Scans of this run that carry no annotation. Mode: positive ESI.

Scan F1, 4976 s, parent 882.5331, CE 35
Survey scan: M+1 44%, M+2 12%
631.2520	100
792.4860	86
540.5764	64
822.6561	46
839.2408	45
836.2443	42
478.3338	38
454.1480	38
809.4556	28
864.8242	24
840.6474	22
421.3248	22
476.0303	22
752.7412	21
735.5803	19
864.0492	17
784.0760	15

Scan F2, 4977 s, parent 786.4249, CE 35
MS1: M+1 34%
624.3311	100
606.3985	15

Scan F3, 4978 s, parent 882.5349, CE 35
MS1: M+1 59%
864.5578	100
836.3278	63
719.5901	35
754.3605	31
466.4391	26
455.5487	25
807.0811	23
509.2374	21
718.2508	15
844.1749	14
676.7356	14
642.1494	12
711.9452	12
361.4110	11
740.9773	10
451.3203	9
684.1893	7
506.8306	7
822.6360	7

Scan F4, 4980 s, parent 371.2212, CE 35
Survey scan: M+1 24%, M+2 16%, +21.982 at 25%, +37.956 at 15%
353.3203	100
354.9501	59
352.4174	56
336.1881	26
339.3358	18
252.9764	17
343.0265	15
160.9872	14
251.0147	13
207.1191	13
203.1148	12
244.1242	11
293.3305	10
308.0865	9
287.0497	9
269.9650	7
257.1923	7
211.2603	7
316.8347	6
149.0625	5
126.9586	5
294.3436	4
259.1266	4

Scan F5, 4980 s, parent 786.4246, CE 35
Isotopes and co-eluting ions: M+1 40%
624.3082	100
606.3163	16

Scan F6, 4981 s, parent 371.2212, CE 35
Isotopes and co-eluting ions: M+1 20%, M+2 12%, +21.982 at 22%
355.1922	100
348.7014	45
339.3195	25
327.2096	24
329.0739	22
237.9003	20
204.0675	19
262.1994	16
353.4088	16
150.8767	15
293.1835	14
343.1045	14
229.1586	13
149.0972	12
147.1292	11
165.1048	10
325.1388	9
177.1183	9
137.0461	8
295.3560	8
245.0081	7
286.9727	7
243.2461	7
213.1688	7

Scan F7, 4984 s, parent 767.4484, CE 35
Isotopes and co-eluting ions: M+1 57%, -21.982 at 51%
748.7078	100
749.3725	97
353.1678	67
606.6373	41
540.0886	39
720.6880	35
716.5276	34
647.4976	33
378.3705	32
675.2744	31
693.2714	30
433.8586	29
333.2919	29
456.4416	28
603.3945	28
616.0215	27
563.6841	26
455.2729	25
732.6703	24
637.0119	22
595.3278	20
709.2767	18
683.6993	17
579.1932	17
515.1976	16
301.2879	16
677.2985	16
229.9313	16

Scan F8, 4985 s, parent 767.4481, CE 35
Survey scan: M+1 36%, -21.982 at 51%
749.3670	100
491.7381	61
487.2951	50
451.7535	46
395.2542	44
691.4699	33
377.3927	32
413.1451	31
608.6547	31
699.0068	30
735.7009	29
731.4333	29
723.3812	28
437.1266	28
409.4539	27
695.2841	26
599.5698	24
712.4407	24
365.3091	20
427.1358	20
658.4758	20
638.5729	19
426.1736	17
665.3584	17
431.4738	17
593.3447	17
251.3151	16
379.3901	16

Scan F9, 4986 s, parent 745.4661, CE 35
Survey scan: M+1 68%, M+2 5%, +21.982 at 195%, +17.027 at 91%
703.9996	100
726.6133	52
727.4211	49
709.4288	41
501.4091	39
662.3304	38
261.2600	35
521.1702	31
425.5040	30
399.3164	27
513.9186	27
680.1453	25
661.7224	25
659.8796	23
624.4103	22
257.3191	20
461.2906	20
684.6619	20
268.0446	18
563.8375	18
672.7239	18
721.0562	17
539.3331	16
686.8341	16
245.1069	16
427.1099	16
530.6016	15
699.2664	15

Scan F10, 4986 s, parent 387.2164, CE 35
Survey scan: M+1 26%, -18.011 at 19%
314.3497	100
296.2787	79
135.0196	60
368.2143	34
315.9913	31
369.1775	30
344.3167	30
255.1526	28
341.2549	27
327.3420	25
118.0789	25
372.1078	24
247.1890	20
269.1567	15
280.9855	13
359.2702	13
355.0711	12
377.7797	12
289.0368	11
311.1459	10
343.0218	10
118.9819	9
313.1854	8
137.0691	7

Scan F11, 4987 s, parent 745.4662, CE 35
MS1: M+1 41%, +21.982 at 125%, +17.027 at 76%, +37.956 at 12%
727.2643	100
704.0083	74
573.5175	65
583.3146	55
629.4904	45
578.3939	44
721.7585	36
271.1526	35
531.5452	31
589.2047	30
696.4493	30
560.9865	28
497.1094	27
605.1208	27
445.9266	25
300.9302	25
678.0230	24
637.4047	23
687.3218	23
327.3080	23
491.2542	23
722.4941	22
685.3835	22
527.0844	22
272.1449	21
379.1862	20
559.7438	20
618.8349	20

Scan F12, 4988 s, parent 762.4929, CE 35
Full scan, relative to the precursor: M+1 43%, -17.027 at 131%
708.4913	100
744.5162	96
305.2336	81
621.6555	80
745.2951	76
547.4590	72
550.0704	60
647.6659	59
442.2508	59
600.4374	54
664.4968	50
730.1369	44
453.4225	44
676.2888	43
500.6667	41
675.3304	40
510.3954	39
716.3350	38
609.3167	37
454.4870	36
638.3341	35
459.7317	34
476.5668	31
598.1627	31
438.0193	28
405.9920	27
580.6964	26
398.0562	26

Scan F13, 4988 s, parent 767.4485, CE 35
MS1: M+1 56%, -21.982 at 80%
750.4765	100
671.4981	68
396.0066	65
580.4720	63
398.4472	60
668.3851	50
450.0143	49
512.6612	48
507.5928	46
220.0546	44
600.3781	42
413.3020	31
596.5428	28
372.1351	28
559.0763	27
582.0429	26
574.5347	25
311.3436	23
489.2272	22
751.7191	22
488.2828	22
436.3955	21
424.2741	20
605.8950	20
344.4065	20
743.5260	20
707.0847	19
649.7495	18

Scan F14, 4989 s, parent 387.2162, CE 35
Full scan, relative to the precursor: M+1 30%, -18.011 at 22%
314.3468	100
297.2911	75
369.2409	50
341.3103	49
368.4296	30
344.2290	30
313.2266	27
122.8611	26
253.2509	23
318.1570	21
327.3465	18
149.0192	17
195.2486	17
151.0280	16
343.3401	15
118.8563	15
302.9758	15
316.1900	14
227.2387	13
219.2182	12
196.7943	12
372.2509	12
333.3896	12
277.2528	11
269.2075	11
247.1827	10
326.3415	8
134.9769	8

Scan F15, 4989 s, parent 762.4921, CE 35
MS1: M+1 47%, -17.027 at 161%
744.1053	100
589.3629	74
621.3411	66
584.8470	56
688.6075	44
686.6977	43
482.0419	38
745.1782	34
283.0864	32
614.3082	26
592.9374	26
453.5306	26
454.2684	25
663.6949	25
681.1483	25
620.0287	24
499.0650	23
646.6096	22
546.9684	22
711.3055	21
599.2061	20
682.6362	19
677.4992	19
695.1719	19
382.4299	18
301.9445	18
705.3204	18
618.3733	17

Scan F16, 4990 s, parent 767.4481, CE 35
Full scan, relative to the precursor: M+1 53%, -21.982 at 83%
750.2036	100
710.7484	58
603.9778	54
268.1058	49
587.5024	39
535.2304	36
263.1617	36
626.4218	31
394.2619	29
594.3599	27
633.2259	27
618.1436	26
576.3723	25
396.0406	25
386.1035	25
708.3796	23
683.1599	23
452.3583	22
751.4976	22
595.3618	20
588.3045	20
713.2828	20
684.6553	18
426.2033	18
538.6315	18
280.0752	17
749.2538	16
750.8793	13

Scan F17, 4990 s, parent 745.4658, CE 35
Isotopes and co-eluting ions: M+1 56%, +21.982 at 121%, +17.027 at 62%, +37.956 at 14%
686.4370	100
717.7192	67
530.7618	64
728.7219	61
728.0052	54
574.5377	53
576.6601	48
479.7919	47
394.2245	44
547.6595	43
692.5172	42
254.9221	40
566.4582	38
714.4086	38
479.1105	35
481.2625	35
475.4379	31
546.5550	31
605.3009	31
641.3177	30
711.1713	29
522.2090	28
729.6040	26
650.5087	26
421.4819	26
602.2531	25
427.0974	23
451.3613	23

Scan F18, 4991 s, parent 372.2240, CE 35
354.3689	100
151.0527	39
204.1550	28
283.2989	27
203.1670	22
189.1385	20
224.9341	19
297.3418	18
356.0850	18
236.9909	14
298.2422	14
256.2943	13
191.0431	13
149.8661	11
290.2432	11
244.1000	10
336.1370	10
344.3001	10
292.9426	10
253.1038	8
321.0810	7
255.2249	7
355.0779	6
180.1739	6
152.1037	6
160.9935	5
215.0241	5
261.2777	5

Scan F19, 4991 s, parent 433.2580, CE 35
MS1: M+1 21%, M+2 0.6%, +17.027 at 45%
251.2061	100
269.0275	32
233.2791	27
215.2122	23
415.1841	16
147.0211	9
414.4526	4
135.0519	3

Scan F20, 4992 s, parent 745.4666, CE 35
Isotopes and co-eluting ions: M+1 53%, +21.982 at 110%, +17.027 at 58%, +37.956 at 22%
728.1866	100
730.0671	66
309.3289	60
584.3317	41
713.7369	41
530.9249	30
556.4800	28
385.1691	27
678.0927	26
574.4704	25
573.7048	25
362.9194	24
461.3568	23
430.8242	21
455.2520	17
421.0927	17
594.6913	16
527.3994	15
427.0959	15
342.9268	12
219.2641	11
327.2137	11
658.6511	11
630.3871	11
355.2582	10
441.2358	10
438.4323	10
354.0153	9

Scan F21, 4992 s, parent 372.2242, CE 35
354.3018	100
356.2226	45
293.1726	33
271.1013	32
295.1122	25
258.1655	23
203.1376	23
282.9493	23
256.0736	22
321.1949	21
150.0773	19
232.2859	17
326.3144	16
353.3203	15
206.1386	14
335.4056	11
357.1481	10
290.2371	10
274.3067	7
342.2607	7
266.3074	7
297.2953	7
218.1286	6
330.1306	6
367.0576	6
188.9214	6
201.1714	5
120.9341	5

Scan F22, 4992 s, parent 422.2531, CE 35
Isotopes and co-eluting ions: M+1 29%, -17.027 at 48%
404.1501	100
327.9873	39
282.0907	35
298.1027	24
376.2876	22
284.1514	21
317.6591	19
354.1351	18
270.2336	18
347.1661	17
338.0580	17
402.3255	15
305.7816	13
340.1030	13
394.3214	13
300.1987	12
358.4257	12
344.3433	12
271.2497	11
203.9211	11
364.3590	10
406.2624	9
313.9779	9
268.9088	8
135.0212	7
225.2139	7
302.3275	6
338.7548	6

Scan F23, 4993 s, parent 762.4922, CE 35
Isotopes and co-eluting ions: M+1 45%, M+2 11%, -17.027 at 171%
551.2248	100
745.1199	73
570.7527	69
488.0959	36
719.5430	31
529.5635	28
379.4083	28
519.5496	25
528.3812	25
263.2164	24
718.6003	22
600.5412	20
635.1054	19
630.1519	19
244.0740	18
577.3223	18
753.8648	17
622.3898	17
469.1295	17
727.1318	17
733.8572	15
489.4622	14
419.3047	13
264.2444	13
637.5880	12
547.1409	12
628.9764	11
651.3822	9

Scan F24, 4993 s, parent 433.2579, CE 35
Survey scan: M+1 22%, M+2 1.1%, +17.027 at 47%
251.1689	100
269.1419	29
233.1824	25
215.1812	24
415.1737	22
147.0634	5

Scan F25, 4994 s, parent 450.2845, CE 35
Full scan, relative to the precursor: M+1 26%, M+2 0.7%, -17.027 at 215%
432.8753	100
415.0616	6
197.1387	3

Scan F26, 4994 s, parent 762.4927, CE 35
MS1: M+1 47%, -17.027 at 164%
745.5634	100
717.2766	45
584.7905	40
703.6333	38
710.2125	36
489.5503	33
577.6907	32
266.1289	30
561.2519	30
744.8518	25
361.0952	24
385.0811	23
629.3721	22
563.4409	20
689.3682	20
483.3253	19
551.5842	19
671.6106	18
692.7401	18
517.0552	18
455.1255	17
460.6630	16
457.9034	16
583.4302	15
391.0390	15
244.1616	12
280.8787	11
549.1782	10

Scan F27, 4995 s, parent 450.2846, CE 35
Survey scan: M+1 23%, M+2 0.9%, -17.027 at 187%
433.0657	100
432.3597	20
251.2583	6
269.0150	4
419.2304	3

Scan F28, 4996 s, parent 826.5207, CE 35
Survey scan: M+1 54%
808.3553	100
408.3351	59
768.8372	46
456.6952	45
273.8988	45
654.9361	45
454.7022	45
637.3922	42
782.8034	40
333.2744	31
766.5106	31
494.2513	28
751.3785	28
521.4083	26
524.7088	24
514.3076	22
445.9862	20
691.8055	17
303.3160	17
706.6437	15

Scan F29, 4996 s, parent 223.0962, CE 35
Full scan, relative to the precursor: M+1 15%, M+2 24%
195.0369	100
193.0014	96
164.9931	27
182.0811	22
208.0513	17
191.1114	6
163.1393	5
135.0353	3

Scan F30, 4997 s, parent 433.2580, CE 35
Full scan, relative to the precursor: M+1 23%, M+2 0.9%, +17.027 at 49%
351.0502	100
252.1680	42
416.0417	40
251.1256	30
216.1541	18
266.1587	13
234.2242	12
272.1636	11
166.0242	9
270.1684	8
169.0961	7
406.1375	6
267.1192	6
417.0090	5
394.3064	5
328.7724	4
147.0463	4
321.9384	4
290.1803	4
372.3099	3

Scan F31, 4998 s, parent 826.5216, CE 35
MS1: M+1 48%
678.4990	100
710.3629	97
441.0872	74
745.2071	72
439.2748	60
453.9287	54
686.5362	50
706.2994	47
808.3467	47
809.2676	44
476.1796	39
624.7451	38
663.4518	34
538.4017	31
456.5241	29
309.2274	26
421.8887	24
271.0873	19

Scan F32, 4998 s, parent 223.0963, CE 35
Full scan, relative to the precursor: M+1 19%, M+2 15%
195.0380	100
193.0281	100
165.0090	26
181.9475	24
208.0379	18
191.1040	8
163.0535	4
135.0882	3

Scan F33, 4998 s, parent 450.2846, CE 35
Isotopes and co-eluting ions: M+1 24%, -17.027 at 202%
434.0803	100
433.2305	50
391.3596	15
415.3674	11
270.0317	10
317.2721	10
382.3744	8
393.3744	8
306.1446	7
395.0441	6
224.9688	5
357.2374	5
252.0183	5
333.1775	5
251.2543	4
389.3929	4
247.7249	4
339.6557	4
299.1404	4
297.0189	4
341.9954	4
418.8503	3
388.1680	3
407.4550	3

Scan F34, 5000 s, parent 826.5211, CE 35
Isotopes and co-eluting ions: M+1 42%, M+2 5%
455.2423	100
655.7410	15
537.2985	14
665.3374	13
549.3178	10
398.9650	10
653.3596	9
398.1827	8
567.2077	7
783.4842	7
791.1033	6
559.0928	6
693.3026	6
521.5703	6
357.4108	5
647.6151	5
500.1609	4
769.6331	4
313.2141	4
697.8586	4
748.6501	4
752.9913	4
325.3038	4
463.1431	4
690.2047	3
787.6136	3
339.1235	3
809.5985	3

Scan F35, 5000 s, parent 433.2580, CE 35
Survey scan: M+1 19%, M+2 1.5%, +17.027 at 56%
351.1308	100
415.9800	74
252.2093	67
251.1318	49
216.0612	26
272.1420	25
270.2077	23
234.1499	22
233.1898	14
416.7017	8
399.2634	8
148.1127	7
305.9875	6
136.0835	5
424.9260	5
349.0529	4
169.9402	4
229.0386	4
124.0909	4
138.0273	3
191.2263	3
318.3053	3
402.3963	3

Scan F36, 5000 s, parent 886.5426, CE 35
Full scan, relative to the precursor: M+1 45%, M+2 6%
724.3030	100
513.1394	62
868.0651	61
866.3920	48
653.3237	43
608.4721	40
656.5189	32
840.3119	31
535.3374	28
752.3104	27
527.2173	26
428.3449	25
640.1315	25
426.9424	24
440.2546	17
410.4989	17
690.7748	17
806.3858	16
439.2291	15
706.3748	14
671.6347	13

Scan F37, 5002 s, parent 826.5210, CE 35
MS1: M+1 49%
455.4045	100
291.1512	64
273.2160	37
782.4382	17
652.1729	13
781.7072	12
595.0057	12
309.2015	12
487.1721	12
422.1470	11
437.4933	10
697.2953	9
441.2637	9
519.3521	9
809.7889	9
555.9067	9
809.1446	8
542.8589	7
272.1311	7
715.6347	7
544.8081	7
655.3596	7
277.0025	7
521.7898	6
507.3162	6
665.4609	6
479.4318	5
467.2837	5

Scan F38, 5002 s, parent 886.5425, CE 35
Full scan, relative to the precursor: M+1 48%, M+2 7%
724.4274	100
820.7720	36
824.9998	36
665.8961	22
428.2684	22
802.1393	21
839.8843	19
797.4783	18
336.1853	16
754.4513	16
618.4526	16
839.2325	13
335.2368	13
454.2301	12
325.7252	10
513.4080	9
492.4974	9
455.0536	8
440.1461	8
718.9169	7
795.4595	7
868.4709	7
833.3748	5

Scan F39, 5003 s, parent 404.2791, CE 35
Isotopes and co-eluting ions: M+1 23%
376.2075	100
399.0275	68
332.3485	56
177.1297	47
307.3135	40
385.9597	39
340.9364	39
343.2734	36
275.9973	33
223.1248	29
359.1601	28
275.0911	25
347.6578	22
355.1041	22
252.1102	21
345.2675	20
377.1147	20
362.3770	17
390.2126	17
368.3873	16
277.2495	16
265.7679	13
385.2750	13
129.1144	12
374.9462	11

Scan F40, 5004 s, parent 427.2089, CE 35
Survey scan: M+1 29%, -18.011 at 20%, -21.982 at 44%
409.2429	100
399.3468	10
381.2750	5
355.1859	4

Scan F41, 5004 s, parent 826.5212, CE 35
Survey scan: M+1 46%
666.3671	100
810.5929	46
456.3923	40
455.3706	38
565.4311	21
545.0825	21
272.9324	20
503.7195	19
522.4071	19
292.1017	18
381.2377	18
791.9709	17
664.0765	17
441.1849	16
800.6436	15
625.5263	14
697.4555	12
594.3423	11
523.1277	11
272.3056	10
506.5515	8

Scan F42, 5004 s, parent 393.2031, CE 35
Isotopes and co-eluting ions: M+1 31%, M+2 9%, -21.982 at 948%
378.3120	100
154.9884	88
317.8159	81
317.1785	51
375.2508	34
257.1168	19
245.1530	13
226.1504	11
239.0576	10
309.1588	10
325.1656	9
383.1295	8
349.3049	8
203.0587	7
308.3492	6
269.2089	5
148.8450	5
343.0514	5
189.1549	4
365.3922	4
252.7911	4
255.1965	4
297.2277	4
310.1623	4
314.7354	4
295.2990	4
320.8640	3
283.0365	3

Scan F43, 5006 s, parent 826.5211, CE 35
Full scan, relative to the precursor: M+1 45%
456.3589	100
648.5224	77
666.3754	59
575.3801	54
591.8874	49
768.4685	47
492.8053	40
468.4747	40
704.2006	40
549.5144	32
811.3672	31
325.1821	29
800.1120	26
455.3663	26
619.2726	26
687.3513	24
624.3773	23
600.7430	21
775.0035	21
574.4102	19
598.4244	18
605.5917	18
273.1299	15
454.5214	13
584.6656	10

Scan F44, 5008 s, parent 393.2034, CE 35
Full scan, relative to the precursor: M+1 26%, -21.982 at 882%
154.9719	100
378.2017	84
375.2975	33
245.0422	12
318.2419	10
239.1425	10
203.0688	8
383.7369	7
324.3149	7
256.9917	7
229.1691	7
226.0966	6
309.2141	6
243.3024	5
374.1584	5
274.9148	5
376.1206	4
295.1175	4
324.9290	3

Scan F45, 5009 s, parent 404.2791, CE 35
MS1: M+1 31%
386.1685	100
246.2533	22
307.2302	15
360.3417	15
372.2003	13
174.8565	12
269.1457	11
363.1982	11
148.9746	11
217.1653	10
320.0642	10
253.2797	10
344.2302	9
162.1796	9
218.0019	9
283.3254	8
361.1670	8
305.3204	8
326.2464	8
375.4062	6
208.9876	5

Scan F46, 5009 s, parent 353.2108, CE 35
255.2406	100
335.2924	86
203.1124	65
271.2014	32
162.9993	31
297.0811	27
214.9130	20
191.1077	20
269.2095	19
253.0946	17
338.3760	16
149.0108	13
293.2599	12
257.0831	12
256.1298	11
261.2929	10
311.2186	10
309.3719	10
151.1444	10
325.3079	9
295.1036	9
187.1824	9
209.0763	9
279.3206	8
307.3050	8
179.0336	6
197.1644	6
238.0549	6

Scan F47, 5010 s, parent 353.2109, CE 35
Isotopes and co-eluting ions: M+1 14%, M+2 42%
335.3638	100
203.1908	96
255.1487	84
269.2528	45
271.1254	31
252.9905	26
151.1461	14
307.1687	13
161.0670	12
323.1265	12
297.1290	12
216.9833	12
163.1065	11
191.0976	11
311.1010	10
215.1278	10
283.1445	9
187.1068	9
208.9309	8
148.8936	7
325.3719	7
224.9738	7
157.0351	7
293.2556	6
337.1197	6
231.2370	6
223.1148	6
291.2357	6

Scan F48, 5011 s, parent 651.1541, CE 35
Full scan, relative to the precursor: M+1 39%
271.0044	100
519.0882	64
433.1638	4
565.1011	4

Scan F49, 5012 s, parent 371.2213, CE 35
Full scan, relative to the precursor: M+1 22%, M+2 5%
353.3394	100
355.0000	40
165.1287	38
352.4057	29
356.3576	19
266.9661	17
269.2536	17
325.1982	16
326.7381	14
254.9774	13
342.4071	12
279.2447	11
148.9364	8
334.1866	7
134.8347	6
341.2087	6
289.2605	6
303.2858	6
243.1033	5
339.3272	5
143.1666	5
227.0949	4
151.0504	4
311.2759	4
219.1433	4
132.8699	4
110.1240	3

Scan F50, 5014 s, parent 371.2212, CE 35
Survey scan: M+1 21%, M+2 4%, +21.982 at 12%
355.0866	100
353.1501	93
352.1854	47
272.9889	39
327.2809	37
205.0770	34
325.2002	33
315.1893	31
132.9858	24
299.1039	22
343.2631	22
232.2787	19
297.2643	17
221.0535	17
339.1511	16
309.2045	14
271.0491	11
330.3557	11
355.9978	9
206.0758	8
269.0689	8
180.9485	8

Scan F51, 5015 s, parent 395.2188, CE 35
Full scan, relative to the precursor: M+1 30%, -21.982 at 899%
245.1618	100
377.3488	61
376.4128	23
311.2272	23
337.2421	17
353.2116	15
379.3004	14
243.1232	14
146.8948	12
312.2088	12
189.0712	11
307.0648	10
155.1423	8
229.0750	8
297.1843	8
191.0614	8
190.0831	7
335.2627	6
386.0128	5
163.8218	5
291.2188	4
277.0023	3

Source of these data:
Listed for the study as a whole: Petroselinum crispum, blank sample
Mass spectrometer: LTQ-FT (Thermo Fisher Scientific)
Sample: cultivar: Paramount; organism: Petroselinum crispum; treatment: greenhouse grown, 34S labeled; tissue: shoot
Project: LC-MS analysis of parsley
